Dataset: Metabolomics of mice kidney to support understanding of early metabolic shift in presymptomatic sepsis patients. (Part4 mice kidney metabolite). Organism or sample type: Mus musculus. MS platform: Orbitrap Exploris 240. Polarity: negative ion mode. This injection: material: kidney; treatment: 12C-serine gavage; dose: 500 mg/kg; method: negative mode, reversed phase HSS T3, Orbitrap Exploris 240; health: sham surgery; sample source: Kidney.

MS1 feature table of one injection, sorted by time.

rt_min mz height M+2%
2.33 305.944 5.5e4 -
2.33 441.876 5.0e4 -
2.33 203.889 5.0e4 -
2.33 717.883 4.7e4 -
2.34 272.909 2.5e5 -
2.34 282.937 2.3e5 -
2.34 451.905 2.0e5 -
2.34 360.953 2.0e5 -
2.34 274.906 1.7e5 -
2.34 308.885 1.2e5 -
2.34 310.882 1.1e5 -
2.34 336.992 1.1e5 -
2.34 274.859 8.7e4 -
2.34 301.982 8.5e4 -
2.34 126.881 8.2e4 -
2.34 350.924 8.0e4 -
2.34 406.959 7.7e4 -
2.34 463.999 6.8e4 -
2.34 249.095 5.8e4 -
2.34 168.836 5.7e4 -
2.34 223.924 5.2e4 -
2.34 299.919 4.8e4 -
2.34 185.947 4.6e4 -
2.34 143.952 4.5e4 -
2.35 132.868 3.3e5 -
2.35 162.839 2.7e5 -
2.35 160.842 2.5e5 -
2.35 134.865 2.4e5 -
2.35 155.874 2.2e5 -
2.35 157.872 1.4e5 -
2.35 136.863 9.5e4 -
2.35 170.833 9.3e4 -
2.35 164.836 8.8e4 -
2.35 128.878 5.9e4 -
2.35 183.848 5.2e4 -
2.35 187.861 5.0e4 -
2.35 172.830 4.6e4 -
2.39 144.923 2.0e5 -
2.39 285.874 1.5e5 -
2.39 115.004 1.2e5 -
2.39 201.957 1.1e5 -
2.39 275.845 9.1e4 -
2.39 119.908 8.2e4 -
2.39 157.968 7.2e4 -
2.39 115.921 7.1e4 -
2.39 287.871 7.1e4 -
2.39 99.926 6.8e4 -
2.39 134.895 6.2e4 -
2.39 173.963 5.9e4 -
2.39 267.908 5.2e4 -
2.40 116.929 3.1e5 -
2.40 295.903 1.1e5 -
2.40 305.932 1.1e5 -
2.40 71.014 6.4e4 -
2.40 277.842 6.4e4 -
2.40 277.937 6.3e4 -
2.40 235.076 4.8e4 -
2.42 272.173 4.8e4 -
2.43 147.030 1.6e5 -
2.43 129.019 4.8e4 -
2.44 183.848 5.7e4 -
2.45 187.861 5.8e4 -
2.46 344.866 4.6e4 -
2.46 185.845 4.5e4 -
2.47 136.910 8.9e4 -
2.47 258.182 7.5e4 -
2.49 181.995 8.0e4 -
2.50 134.865 3.4e5 -
2.50 155.874 2.7e5 -
2.50 229.874 2.1e5 -
2.50 157.872 1.7e5 -
2.50 136.863 1.2e5 -
2.50 134.988 9.2e4 -
2.50 208.918 7.6e4 -
2.50 231.871 7.0e4 -
2.50 159.869 5.1e4 -
2.50 210.916 4.8e4 -
2.51 219.845 2.6e5 -
2.51 197.808 2.5e5 -
2.51 195.811 1.9e5 -
2.51 221.842 1.5e5 -
2.51 199.805 1.3e5 -
2.51 165.844 1.2e5 -
2.51 172.868 6.0e4 -
2.51 256.955 5.6e4 -
2.51 265.851 5.4e4 -
2.52 228.846 1.1e5 -
2.53 145.881 5.8e4 -
2.53 179.842 4.8e4 -
2.54 161.850 3.2e5 101
2.54 209.834 2.5e5 -
2.54 230.843 8.0e4 -
2.54 210.879 7.3e4 -
2.54 157.863 4.9e4 -
2.56 119.908 1.3e5 -
2.56 171.947 1.2e5 -
2.56 134.895 6.1e4 -
2.56 163.897 5.7e4 -
2.56 242.887 4.8e4 -
2.56 203.844 4.5e4 -
2.57 144.923 2.4e5 -
2.57 173.926 1.7e5 -
2.57 85.947 1.4e5 -
2.57 101.934 1.1e5 -
2.57 133.907 9.4e4 -
2.57 201.958 8.9e4 -
2.57 115.921 7.4e4 -
2.57 99.926 7.0e4 -
2.57 656.715 5.1e4 -
2.62 218.939 3.2e5 -
2.62 228.968 3.2e5 -
2.62 132.868 2.9e5 -
2.62 292.871 2.5e5 13
2.62 134.865 2.5e5 -
2.62 217.931 2.1e5 -
2.62 381.943 2.1e5 67
2.62 300.903 2.0e5 15
2.62 262.015 1.6e5 -
2.62 227.960 1.5e5 -
2.62 275.906 1.2e5 -
2.62 255.822 1.2e5 -
2.62 244.963 1.2e5 -
2.62 290.010 1.1e5 -
2.62 210.958 1.1e5 -
2.62 234.934 1.0e5 -
2.62 220.936 1.0e5 -
2.62 348.888 1.0e5 -
2.62 157.872 9.9e4 -
2.62 250.905 9.6e4 -
2.62 244.004 9.2e4 -
2.62 311.883 9.1e4 -
2.62 136.863 8.6e4 -
2.62 385.891 8.6e4 -
2.62 312.911 8.5e4 -
2.62 253.908 7.7e4 -
2.62 330.916 7.3e4 -
2.62 350.885 7.3e4 -
2.62 219.928 6.7e4 -
2.62 373.890 5.8e4 -
2.62 286.881 5.4e4 -
2.63 309.989 3.4e5 -
2.63 298.906 3.1e5 -
2.63 302.136 2.0e5 11
2.63 155.874 1.9e5 -
2.63 256.894 1.6e5 -
2.63 208.910 1.3e5 -
2.63 210.907 9.7e4 -
2.63 260.934 6.6e4 -
2.63 322.940 6.0e4 -
2.63 313.880 5.8e4 -
2.63 366.893 4.5e4 -
2.64 243.062 9.8e4 -
2.64 256.963 8.5e4 -
2.66 257.819 1.1e5 -
2.70 91.912 9.2e4 -
2.70 102.934 8.1e4 -
2.70 220.909 7.0e4 -
2.72 258.182 3.0e5 -
2.72 133.907 1.2e5 -
2.72 252.916 7.1e4 -
2.72 155.910 5.9e4 -
2.73 275.919 1.0e5 -
2.74 123.902 1.6e5 -
2.74 293.885 1.3e5 -
2.74 265.890 1.1e5 -
2.74 210.879 6.5e4 -
2.74 242.887 6.2e4 -
2.76 248.904 9.8e4 -
2.76 303.913 9.8e4 -
2.76 122.894 5.9e4 -
2.77 267.146 6.7e4 -
2.78 240.872 6.0e4 -
2.83 102.949 2.7e5 -
2.84 263.994 5.5e4 -
2.85 310.932 2.7e5 40
2.85 285.931 2.1e5 -
2.85 323.903 2.0e5 83
2.85 365.942 1.5e5 41
2.85 295.959 1.0e5 -
2.85 375.971 8.3e4 -
2.85 320.961 7.7e4 -
2.85 101.934 7.0e4 -
2.85 305.988 6.8e4 -
2.85 327.897 6.6e4 -
2.85 253.965 6.4e4 -
2.85 407.908 4.7e4 -
2.88 102.934 6.2e4 -
2.88 257.043 5.6e4 -
2.93 102.934 7.6e4 -
2.95 102.949 2.5e5 -
2.97 240.872 5.8e4 -
2.99 145.941 4.6e4 -
3.03 102.934 8.3e4 -
3.07 133.907 1.1e5 -
3.08 220.909 7.9e4 -
3.08 332.031 7.8e4 -
3.08 311.974 7.3e4 -
3.08 322.002 6.9e4 -
3.09 123.902 1.7e5 -
3.09 313.971 5.5e4 -
3.12 102.949 2.9e5 -
3.14 189.871 1.5e5 -
3.14 293.885 1.4e5 -
3.16 283.856 8.8e4 -
3.16 210.880 8.1e4 -
3.17 317.937 8.9e4 -
3.17 319.934 5.0e4 -
3.19 285.853 6.1e4 -
3.21 157.863 6.0e4 -
3.21 295.882 4.5e4 -
3.24 102.949 2.4e5 -
3.27 129.867 1.7e5 -
3.27 242.887 7.4e4 -
3.32 102.934 8.7e4 -
3.35 126.874 4.8e4 -
3.35 245.114 4.7e4 -
3.36 144.923 2.8e5 -
3.36 173.926 2.2e5 -
3.36 119.908 1.8e5 -
3.36 85.947 1.7e5 -
3.36 101.934 1.4e5 -
3.36 115.921 1.1e5 -
3.36 352.853 8.7e4 -
3.36 99.926 8.1e4 -
3.36 134.895 7.5e4 -
3.36 163.897 6.5e4 -
3.36 130.936 6.0e4 -
3.36 121.905 5.4e4 -
3.36 201.957 5.3e4 -
3.36 98.939 5.0e4 -
3.37 249.091 8.9e4 -
3.37 173.987 7.6e4 -
3.41 143.884 1.1e5 -
3.42 102.949 2.8e5 -
3.43 123.902 1.7e5 -
3.43 465.787 1.1e5 -
3.43 169.907 7.4e4 -
3.45 180.900 1.0e5 -
3.45 338.859 6.3e4 -
3.45 494.790 5.6e4 99
3.45 136.902 5.6e4 -
3.45 145.941 5.1e4 -
3.46 153.913 1.8e5 -
3.46 656.715 1.1e5 -
3.46 498.785 5.3e4 -
3.46 463.793 5.1e4 -
3.48 223.902 1.5e5 -
3.48 244.130 1.3e5 -
3.48 148.919 5.1e4 -
3.50 123.902 1.9e5 -
3.50 265.890 1.3e5 -
3.50 275.919 1.3e5 -
3.50 252.916 9.9e4 -
3.50 145.881 7.1e4 -
3.50 155.910 6.0e4 -
3.55 173.093 1.5e5 -
3.55 203.104 6.0e4 -
3.55 171.879 5.2e4 -
3.56 238.875 1.6e5 -
3.57 219.863 2.2e5 -
3.57 123.878 1.1e5 -
3.59 257.151 5.0e4 -
3.61 307.856 1.3e5 -
3.61 115.921 7.0e4 -
3.62 199.899 2.1e5 -
3.62 303.913 1.2e5 -
3.62 91.912 1.1e5 -
3.66 453.786 5.1e4 -
3.67 187.874 2.1e5 -
3.67 500.785 4.9e4 -
3.69 134.047 1.4e5 -
3.69 101.934 9.4e4 -
3.70 267.887 4.5e4 -
3.71 123.902 1.6e5 -
3.72 102.934 8.4e4 -
3.72 145.941 4.7e4 -
3.75 147.030 7.2e4 -
3.78 165.005 3.1e5 -
3.78 244.130 2.8e5 -
3.78 227.905 8.8e4 -
3.78 229.902 6.7e4 -
3.79 102.949 3.0e5 -
3.79 511.792 1.4e5 -
3.79 133.907 1.3e5 -
3.79 247.962 9.9e4 -
3.79 237.934 9.5e4 -
3.79 226.900 7.3e4 -
3.79 205.936 5.4e4 -
3.79 117.936 4.7e4 -
3.81 163.941 2.4e5 -
3.84 360.099 2.8e5 -
3.84 342.997 2.4e5 -
3.84 264.981 2.0e5 -
3.84 254.952 1.3e5 -
3.84 276.018 1.3e5 14
3.84 231.020 1.1e5 -
3.84 433.948 9.9e4 -
3.84 389.003 9.5e4 -
3.84 428.086 8.9e4 -
3.84 332.968 8.7e4 -
3.84 256.948 8.1e4 -
3.84 213.918 7.9e4 -
3.84 474.092 7.8e4 -
3.84 596.882 7.4e4 -
3.84 290.929 7.1e4 -
3.84 266.978 6.1e4 -
3.84 321.015 5.9e4 -
3.84 406.104 5.7e4 -
3.84 292.926 5.6e4 -
3.84 220.991 5.5e4 -
3.84 287.987 5.3e4 -
3.85 346.056 7.0e4 -
3.85 392.945 4.9e4 -
3.91 213.873 1.2e5 -
3.91 119.908 7.4e4 -
3.91 101.934 5.8e4 -
3.94 102.934 8.3e4 -
3.95 230.114 7.2e4 -
3.95 309.856 5.3e4 -
3.96 145.941 4.8e4 -
3.97 656.715 8.8e4 -
3.99 179.936 1.7e5 -
3.99 122.894 6.1e4 -
4.01 353.060 2.6e5 -
4.01 399.065 1.6e5 -
4.01 343.031 9.3e4 -
4.01 300.992 7.5e4 -
4.01 302.989 7.2e4 -
4.01 403.008 5.4e4 -
4.02 241.083 3.1e5 -
4.02 494.217 3.0e5 -
4.02 444.011 2.6e5 7
4.02 231.054 1.6e5 -
4.02 521.382 1.5e5 -
4.02 265.015 1.5e5 -
4.02 448.212 1.5e5 -
4.02 277.041 1.3e5 -
4.02 606.944 1.3e5 10
4.02 283.077 1.1e5 -
4.02 294.088 1.0e5 -
4.02 267.012 9.2e4 -
4.02 298.050 8.9e4 -
4.02 378.229 6.6e4 -
4.02 702.096 6.2e4 -
4.02 424.235 5.7e4 -
4.02 432.011 5.3e4 -
4.02 398.005 4.8e4 -
4.02 326.206 4.6e4 -
4.02 233.051 4.6e4 -
4.02 475.376 4.6e4 -
4.03 286.081 3.4e5 10
4.03 331.078 2.4e5 -
4.03 425.224 2.0e5 -
4.03 336.235 1.8e5 -
4.03 370.196 1.6e5 33
4.03 187.109 1.5e5 -
4.03 301.104 1.5e5 -
4.03 276.052 1.4e5 -
4.03 493.211 1.0e5 -
4.03 520.376 6.1e4 -
4.03 302.063 6.0e4 -
4.03 266.023 5.3e4 -
4.03 335.228 5.2e4 -
4.03 240.076 5.0e4 -
4.03 484.189 4.6e4 -
4.04 284.066 2.6e5 -
4.04 349.868 6.6e4 -
4.04 274.037 5.7e4 -
4.04 378.212 5.6e4 -
4.06 132.868 2.2e5 -
4.06 134.865 1.7e5 -
4.06 339.838 4.6e4 -
4.07 136.863 7.2e4 -
4.09 155.874 1.2e5 -
4.09 221.843 8.8e4 -
4.09 157.872 8.4e4 -
4.09 165.844 6.0e4 -
4.09 290.916 5.1e4 -
4.10 143.884 8.2e4 -
4.10 656.715 7.2e4 -
4.10 300.944 4.8e4 -
4.12 163.847 1.9e5 -
4.12 219.863 1.8e5 -
4.12 187.874 1.8e5 -
4.12 161.850 1.7e5 -
4.12 209.834 1.6e5 -
4.12 129.867 1.5e5 -
4.12 238.875 1.4e5 -
4.12 265.890 1.3e5 -
4.12 123.878 9.9e4 -
4.12 228.846 7.1e4 -
4.12 242.887 6.7e4 -
4.12 141.913 6.7e4 -
4.12 283.856 5.8e4 -
4.12 285.853 5.0e4 -
4.13 100.934 3.3e5 -
4.13 123.902 2.0e5 -
4.13 293.885 1.3e5 -
4.13 303.913 1.3e5 -
4.13 275.919 1.2e5 -
